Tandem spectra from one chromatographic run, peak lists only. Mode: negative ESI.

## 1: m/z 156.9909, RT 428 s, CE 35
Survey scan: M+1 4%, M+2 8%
productMz = [59.0134]
rel_int = [100]

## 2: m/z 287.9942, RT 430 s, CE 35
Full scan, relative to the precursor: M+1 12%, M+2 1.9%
productMz = [143.9514, 59.0134]
rel_int = [3, 100]

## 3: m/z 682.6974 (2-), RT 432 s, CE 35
productMz = [752.2708, 751.2680, 747.2370, 746.2336, 682.6946, 660.6818, 639.1790, 616.1603, 580.2044, 559.1381, 534.6522, 534.1506, 499.1294, 458.6474, 458.1457, 450.1324, 410.1350, 394.1115, 393.1084, 390.1299, 372.6129, 357.1520, 320.0884, 302.0778, 300.1308, 279.0768, 247.9944, 246.9911, 243.1093, 187.0832, 186.0879, 167.0345, 165.0222, 163.0396, 123.0447, 96.9597]
rel_int = [1, 3, 1, 4, 100, 1, 1, 1, 1, 5, 1, 2, 1, 1, 4, 1, 1, 1, 7, 2, 1, 7, 2, 2, 2, 2, 1, 18, 2, 1, 1, 8, 1, 1, 2, 4]

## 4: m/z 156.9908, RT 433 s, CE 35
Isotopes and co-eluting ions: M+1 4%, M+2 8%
productMz = [59.0134]
rel_int = [100]

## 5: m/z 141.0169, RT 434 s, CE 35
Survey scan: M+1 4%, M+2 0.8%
productMz = [59.0134]
rel_int = [100]

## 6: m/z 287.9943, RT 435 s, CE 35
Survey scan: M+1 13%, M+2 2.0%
productMz = [143.9514, 124.1213, 59.0134]
rel_int = [3, 4, 100]

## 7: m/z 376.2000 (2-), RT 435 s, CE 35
productMz = [578.3773, 577.3744, 559.3642, 376.1988, 367.6954, 367.1936, 346.1887, 157.0136, 129.0188, 117.0190, 116.0111, 113.0239, 99.0083, 95.0134, 87.0083, 85.0290, 83.0135, 75.0083, 72.9927, 71.0134]
rel_int = [1, 6, 1, 100, 2, 4, 1, 2, 1, 1, 1, 12, 2, 3, 3, 16, 1, 29, 2, 7]

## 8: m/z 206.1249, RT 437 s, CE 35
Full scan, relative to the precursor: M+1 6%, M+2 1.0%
productMz = [124.1213, 59.0134]
rel_int = [100, 9]

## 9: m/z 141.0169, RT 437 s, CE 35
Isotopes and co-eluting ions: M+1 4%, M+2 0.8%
productMz = [60.0168, 59.0135]
rel_int = [100, 89]

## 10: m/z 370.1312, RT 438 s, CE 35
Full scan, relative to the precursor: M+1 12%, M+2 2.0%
productMz = [206.1241, 141.0163, 124.1213, 59.0134]
rel_int = [30, 8, 100, 10]

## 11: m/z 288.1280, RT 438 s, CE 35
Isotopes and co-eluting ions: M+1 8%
productMz = [206.1242, 124.1213, 59.0134]
rel_int = [9, 100, 13]

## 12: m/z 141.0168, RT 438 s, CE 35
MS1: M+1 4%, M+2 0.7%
productMz = [61.0177, 60.0168, 59.0134]
rel_int = [100, 11, 99]

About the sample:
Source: Homo sapiens
Instrument: Thermo Orbitrap Fusion Lumos Tribrid
Material: bone marrow serum
Time: day 28 after CAR T infusion
Clinical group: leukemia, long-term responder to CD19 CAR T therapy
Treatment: CD19 CAR T cell therapy
Method: HILIC negative
Sample: outcome: Long-term responders
Title: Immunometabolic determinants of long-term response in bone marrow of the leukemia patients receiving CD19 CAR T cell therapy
